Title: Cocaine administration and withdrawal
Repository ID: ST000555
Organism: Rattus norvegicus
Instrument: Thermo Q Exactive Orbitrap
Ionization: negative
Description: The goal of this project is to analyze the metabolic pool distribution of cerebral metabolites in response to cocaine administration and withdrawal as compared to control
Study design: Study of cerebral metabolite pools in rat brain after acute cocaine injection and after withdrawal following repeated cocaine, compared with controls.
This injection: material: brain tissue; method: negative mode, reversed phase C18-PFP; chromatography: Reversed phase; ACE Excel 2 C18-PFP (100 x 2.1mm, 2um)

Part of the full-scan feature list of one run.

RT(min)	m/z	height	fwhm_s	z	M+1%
6.08	893.7	1.3e4	4	-	-
6.08	909.6	1.1e4	4	-	-
6.08	639.4	1.1e4	5	-	-
6.08	991.2	1.1e4	4	-	-
6.08	618.8	9.3e3	2	-	-
6.08	999.5	9.3e3	3	-	-
6.08	713.6	9.1e3	5	-	-
6.08	816.5	8.2e3	4	-	-
6.08	393.8	7.5e3	4	-	-
6.08	914.2	2.9e4	3	-	-
6.08	267.3	1.9e4	3	1	24
6.08	909.1	1.7e4	4	-	-
6.08	791.6	1.7e4	3	-	-
6.08	686.7	1.7e4	4	-	-
6.08	256.4	1.6e4	11	-	-
6.08	817.6	1.2e4	3	-	-
6.08	685.7	1.1e4	2	-	-
6.08	994.8	1.0e4	10	-	-
6.08	986.4	9.7e3	5	-	-
6.08	340.9	8.3e3	4	-	-
6.08	988.7	7.1e3	3	-	-
6.08	583.4	6.0e3	1	-	-
6.08	443.4	5.8e3	3	-	-
6.09	956.4	2.6e4	7	-	-
6.09	898.2	2.5e4	19	-	-
6.09	942.5	2.3e4	3	-	-
6.09	729.9	1.8e4	4	-	-
6.09	790.6	1.5e4	2	-	-
6.09	928.2	1.3e4	3	-	-
6.09	920.8	9.8e3	6	-	-
6.09	637.6	8.7e3	4	-	-
6.09	998.0	8.7e3	5	-	-
6.09	683.2	8.2e3	6	-	-
6.09	523.3	8.2e3	3	-	-
6.09	756.7	7.0e3	2	-	-
6.09	384.5	5.5e3	6	-	-
6.10	807.7	3.7e4	12	-	-
6.10	129.0	2.1e4	35	-	-
6.10	913.3	2.0e4	18	-	-
6.10	789.6	1.8e4	12	-	-
6.10	527.4	1.7e4	4	1	25
6.10	392.9	1.7e4	4	-	-
6.10	882.1	1.6e4	11	-	-
6.10	930.9	1.5e4	2	-	-
6.10	840.7	1.0e4	3	-	-
6.10	984.6	1.0e4	3	-	-
6.10	933.8	9.6e3	3	-	-
6.10	932.8	8.0e3	3	-	-
6.10	533.5	7.0e3	9	-	-
6.10	853.8	6.7e3	4	-	-
6.10	451.5	6.3e3	6	-	-
6.10	922.8	6.2e3	2	-	-
6.10	362.3	6.2e3	2	-	-
6.10	866.6	5.8e3	3	-	-
6.10	640.8	5.7e3	1	-	-
6.10	457.5	5.6e3	3	-	-
6.10	892.1	2.5e4	17	-	-
6.10	634.7	2.3e4	22	-	-
6.10	941.1	2.1e4	3	-	-
6.10	351.4	2.0e4	8	-	-
6.10	864.8	1.3e4	3	-	-
6.10	805.6	1.3e4	6	-	-
6.10	705.8	1.2e4	3	-	-
6.10	843.0	1.1e4	3	-	-
6.10	682.7	1.0e4	4	-	-
6.10	617.0	1.0e4	4	-	-
6.10	205.2	8.5e3	5	-	-
6.10	927.0	8.1e3	5	-	-
6.10	798.9	7.5e3	9	-	-
6.10	225.2	5.9e3	5	-	-
6.10	520.6	5.8e3	8	-	-
6.10	684.9	5.8e3	9	-	-
6.11	915.2	2.6e4	18	-	-
6.11	826.7	1.7e4	11	-	-
6.11	919.9	1.4e4	7	-	-
6.11	968.3	1.1e4	7	-	-
6.11	952.2	1.1e4	4	-	-
6.11	405.5	1.0e4	10	-	-
6.11	353.5	1.0e4	3	-	-
6.11	755.9	9.4e3	2	-	-
6.11	597.6	7.0e3	2	-	-
6.11	562.6	6.2e3	10	-	-
6.11	990.4	6.2e3	2	-	-
6.12	883.6	2.5e4	2	-	-
6.12	688.7	2.2e4	12	-	-
6.12	718.6	2.0e4	9	-	-
6.12	923.9	1.3e4	4	-	-
6.12	905.8	9.7e3	4	-	-
6.12	668.6	8.5e3	11	1	68
6.12	623.8	7.6e3	4	-	-
6.12	172.3	5.8e3	4	-	-
6.12	948.6	5.6e3	3	-	-
6.13	824.6	3.9e4	18	-	-
6.13	978.1	1.7e4	4	-	-
6.13	632.0	1.6e4	8	-	-
6.13	854.5	1.5e4	13	-	-
6.13	947.0	1.4e4	7	-	-
6.13	308.4	1.4e4	2	-	-
6.13	868.7	1.2e4	5	-	-
6.13	966.9	1.1e4	7	-	-
6.13	771.1	9.4e3	8	-	-
6.13	293.2	7.9e3	2	-	-
6.13	996.7	6.9e3	6	-	-
6.13	708.4	6.7e3	5	-	-
6.13	625.3	5.9e3	5	-	-
6.13	372.7	5.7e3	2	-	-
6.13	479.5	5.6e3	2	-	-
6.13	792.6	1.8e4	5	-	-
6.13	936.1	1.6e4	6	-	-
6.13	944.1	1.5e4	9	-	-
6.13	813.7	7.8e3	7	-	-
6.13	951.2	7.7e3	4	-	-
6.13	319.5	6.9e3	2	-	-
6.13	419.4	6.5e3	4	-	-
6.13	643.6	6.2e3	8	-	-
6.13	482.3	5.9e3	7	-	-
6.14	917.5	2.7e4	6	-	-
6.14	659.7	2.4e4	12	-	-
6.14	282.6	1.6e4	4	-	-
6.14	660.8	1.6e4	6	-	-
6.14	960.0	1.6e4	5	-	-
6.14	929.4	1.6e4	7	-	-
6.14	742.6	9.7e3	8	-	-
6.14	947.4	9.1e3	4	-	-
6.14	866.2	8.1e3	3	-	-
6.14	748.5	8.0e3	9	-	-
6.14	709.4	7.8e3	5	-	-
6.14	744.7	7.4e3	7	-	-
6.14	714.7	7.1e3	3	-	-
6.14	421.5	6.5e3	6	-	-
6.14	794.6	5.8e3	8	-	-
6.14	988.0	5.7e3	3	-	-
6.15	825.7	2.0e4	15	-	-
6.15	919.2	1.7e4	10	-	-
6.15	422.8	1.5e4	2	1	31
6.15	856.6	1.3e4	6	-	-
6.15	935.7	1.3e4	4	-	-
6.15	639.0	1.2e4	4	-	-
6.15	844.5	1.1e4	11	-	-
6.15	719.6	1.1e4	6	-	-
6.15	745.8	8.5e3	3	-	-
6.15	774.6	8.5e3	15	-	-
6.15	360.4	8.5e3	5	-	-
6.15	969.1	8.3e3	10	-	-
6.15	636.7	7.4e3	9	-	-
6.15	476.6	7.3e3	10	-	-
6.15	299.3	7.3e3	5	-	-
6.15	395.4	6.8e3	4	-	-
6.15	398.6	6.6e3	7	-	-
6.15	426.5	5.9e3	3	-	-
6.16	956.8	2.8e4	6	-	-
6.16	613.5	2.3e4	7	-	-
6.16	871.2	2.0e4	4	-	-
6.16	945.8	1.9e4	4	-	-
6.16	944.9	1.7e4	7	-	-
6.16	379.1	1.5e4	3	-	-
6.16	393.3	1.5e4	2	-	-
6.16	758.4	1.5e4	2	-	-
6.16	816.6	1.3e4	4	-	-
6.16	712.7	1.3e4	9	-	-
6.16	908.2	1.2e4	9	-	-
6.16	700.9	1.2e4	4	-	-
6.16	465.5	1.1e4	4	-	-
6.16	795.7	1.1e4	5	-	-
6.16	981.4	9.6e3	2	-	-
6.16	820.6	9.0e3	12	-	-
6.16	615.5	8.9e3	2	-	-
6.16	394.4	6.7e3	3	-	-
6.16	764.8	6.4e3	3	-	-
6.16	897.3	2.4e4	7	-	-
6.16	783.7	2.2e4	10	1	79
6.16	830.7	1.6e4	6	-	-
6.16	306.4	1.5e4	3	-	-
6.16	675.7	1.3e4	6	-	-
6.16	743.6	9.9e3	6	-	-
6.16	731.8	9.3e3	5	-	-
6.16	964.1	8.4e3	8	-	-
6.16	905.4	8.1e3	7	-	-
6.16	867.1	7.6e3	4	-	-
6.16	391.3	6.3e3	6	-	-
6.16	277.2	5.6e3	5	-	-
6.17	884.3	3.4e4	14	1	88
6.17	850.5	3.2e4	6	-	-
6.17	811.6	2.6e4	8	-	-
6.17	818.6	1.5e4	5	-	-
6.17	966.0	1.3e4	4	-	-
6.17	985.1	1.2e4	3	-	-
6.17	995.5	1.1e4	5	-	-
6.17	934.6	1.0e4	5	-	-
6.17	961.0	9.9e3	6	-	-
6.17	674.8	8.6e3	6	-	-
6.17	997.6	8.3e3	3	-	-
6.17	842.6	8.2e3	12	-	-
6.17	839.9	7.3e3	4	-	-
6.17	852.8	6.9e3	5	-	-
6.18	972.6	2.4e4	14	1	66
6.18	855.6	2.0e4	10	-	-
6.18	953.3	1.5e4	7	-	-
6.18	614.6	1.3e4	5	-	-
6.18	417.4	1.2e4	4	-	-
6.18	943.7	1.1e4	4	-	-
6.18	827.7	1.0e4	10	-	-
6.18	937.3	9.0e3	4	-	-
6.18	678.6	8.0e3	6	-	-
6.18	963.0	7.3e3	2	-	-
6.18	947.9	7.2e3	4	-	-
6.18	733.6	5.7e3	8	-	-
6.19	883.4	2.3e4	3	-	-
6.19	894.3	1.9e4	3	-	-
6.19	837.3	1.5e4	6	-	-
6.19	931.6	1.3e4	3	-	-
6.19	369.4	1.3e4	3	-	-
6.19	923.0	1.1e4	7	-	-
6.19	964.8	1.1e4	4	-	-
6.19	912.9	1.1e4	6	-	-
6.19	716.5	1.1e4	7	-	-
6.19	650.9	1.1e4	5	1	46
6.19	821.0	1.0e4	3	-	-
6.19	805.9	9.9e3	4	-	-
6.19	806.7	9.2e3	4	-	-
6.19	720.7	8.2e3	2	-	-
6.19	694.6	6.9e3	8	-	-
6.19	181.0	6.1e3	4	-	-
6.19	730.3	2.1e4	11	-	-
6.19	441.4	2.0e4	2	1	40
6.19	425.3	1.8e4	2	-	-
6.19	911.1	1.6e4	8	-	-
6.19	392.8	1.2e4	4	1	32
6.19	804.7	1.2e4	4	-	-
6.19	671.8	1.1e4	5	-	-
6.19	817.6	1.0e4	9	-	-
6.19	641.2	9.9e3	6	1	32
6.19	763.2	9.1e3	3	-	-
6.19	686.8	8.4e3	6	-	-
6.19	994.0	8.4e3	4	-	-
6.19	933.3	8.2e3	6	-	-
6.19	983.9	7.8e3	6	-	-
6.19	680.7	7.7e3	3	1	54
6.20	924.1	1.9e4	6	-	-
6.20	965.8	1.6e4	3	-	-
6.20	841.3	1.0e4	5	-	-
6.20	535.4	8.7e3	4	-	-
6.20	800.3	8.6e3	3	-	-
6.20	948.3	7.2e3	4	-	-
6.20	976.9	6.2e3	3	-	-
6.20	797.8	5.9e3	7	-	-
6.21	864.2	3.8e4	3	-	-
6.21	970.4	2.3e4	5	1	47
6.21	958.6	2.1e4	5	-	-
6.21	979.5	2.1e4	3	-	-
6.21	354.9	1.7e4	3	-	-
6.21	967.1	1.5e4	6	-	-
6.21	689.7	1.5e4	10	-	-
6.21	869.0	1.2e4	5	-	-
6.21	770.5	1.1e4	3	1	59
6.21	907.4	1.1e4	3	-	-
6.21	677.6	8.0e3	6	-	-
6.21	706.8	6.6e3	3	-	-
6.22	918.1	3.0e4	9	1	46
6.22	944.3	1.9e4	6	-	-
6.22	952.7	1.6e4	13	-	-
6.22	731.4	1.2e4	4	-	-
6.22	998.8	1.2e4	6	-	-
6.22	981.0	1.1e4	7	1	94
6.22	729.6	8.8e3	5	-	-
6.22	782.0	7.1e3	2	-	-
6.22	373.5	6.6e3	5	-	-
6.22	852.4	5.6e3	4	-	-
6.22	398.8	2.8e4	2	-	-
6.22	871.5	1.7e4	6	-	-
6.22	933.9	1.6e4	3	-	-
6.22	282.3	1.3e4	4	-	-
6.22	372.7	1.3e4	3	-	-
6.22	893.5	1.3e4	3	-	-
6.22	793.5	1.3e4	2	-	-
6.22	881.3	1.2e4	5	-	-
6.22	912.4	1.2e4	4	-	-
6.22	954.2	1.1e4	3	-	-
6.22	322.4	9.3e3	3	1	21
6.22	990.1	9.2e3	3	-	-
6.22	714.6	7.2e3	6	-	-
6.22	997.0	6.9e3	3	-	-
6.22	799.4	5.9e3	3	-	-
6.23	978.8	2.6e4	14	-	-
6.23	917.2	2.4e4	6	-	-
6.23	940.2	2.2e4	4	-	-
6.23	855.2	1.8e4	2	-	-
6.23	870.3	1.6e4	7	-	-
6.23	882.2	1.5e4	5	-	-
6.23	964.4	1.4e4	4	-	-
6.23	968.2	1.1e4	4	-	-
6.23	800.8	9.2e3	5	-	-
6.23	974.8	8.4e3	6	-	-
6.23	906.3	7.7e3	8	-	-
6.23	205.2	6.0e3	3	-	-
6.23	707.8	5.8e3	4	-	-
6.24	942.0	2.5e4	9	1	60
6.24	960.1	2.2e4	3	-	-
6.24	957.7	2.2e4	4	-	-
6.24	959.1	2.0e4	3	-	-
6.24	939.3	2.0e4	7	-	-
6.24	966.7	1.2e4	5	-	-
6.24	892.7	1.2e4	3	-	-
6.24	929.6	1.2e4	4	-	-
6.24	955.5	1.1e4	5	-	-
6.24	975.6	1.1e4	3	-	-
6.24	965.0	1.0e4	3	-	-
6.24	909.3	8.4e3	4	-	-
6.24	523.5	6.9e3	3	-	-
6.24	984.8	6.6e3	2	1	77
6.25	952.4	1.6e4	2	-	-
6.25	936.5	1.0e4	5	-	-
6.25	992.5	9.0e3	6	-	-
6.25	961.9	7.9e3	6	1	92
6.25	989.0	7.8e3	3	-	-
6.25	772.2	6.7e3	3	-	-
6.25	786.0	6.2e3	3	-	-
6.25	744.0	6.0e3	3	-	-
6.25	677.1	5.9e3	6	-	-
6.26	185.0	1.3e4	10	-	-
6.26	981.5	1.2e4	2	-	-
6.26	189.0	9.5e3	4	1	20
6.26	777.3	8.2e3	2	1	48
6.26	754.7	8.2e3	2	1	54
6.26	824.0	7.1e3	3	-	-
6.26	708.6	7.0e3	2	-	-
6.26	867.8	6.5e3	3	-	-
6.26	769.0	5.9e3	3	-	-
6.26	356.7	3.0e4	5	-	-
6.26	250.8	2.8e4	5	-	-
6.26	228.8	1.8e4	8	-	-
6.26	440.1	1.5e4	2	-	-
6.26	612.9	1.3e4	4	-	-
6.26	167.0	9.1e3	7	-	-
6.26	997.8	8.6e3	3	-	-
6.26	707.6	6.7e3	2	-	-
6.27	484.7	2.2e4	5	-	-
6.27	145.0	2.2e4	7	1	7
6.27	334.7	2.2e4	5	1	9
6.27	506.9	1.5e4	4	-	-
6.27	378.7	1.0e4	5	-	-
6.27	454.4	7.7e3	3	-	-
6.27	389.8	7.2e3	3	-	-
6.27	498.7	6.3e3	3	-	-
6.28	440.6	2.5e4	5	-	-
6.28	370.8	8.9e3	4	-	-
6.28	264.8	6.5e3	6	-	-
6.28	392.6	6.2e3	2	-	-
6.28	198.7	5.8e3	3	-	-
6.28	206.8	5.6e3	6	-	-
6.29	348.8	7.4e3	4	-	-
6.29	436.9	6.9e3	5	-	-
6.29	272.8	1.6e4	6	-	-
6.29	334.1	7.0e3	3	-	-
6.29	590.7	6.6e3	7	-	-
6.30	101.0	1.4e4	17	-	-
6.33	350.7	7.1e3	6	1	21
6.44	95.0	1.0e4	29	-	-
6.51	279.1	8.9e3	2	1	23
7.43	279.1	1.1e4	2	1	21
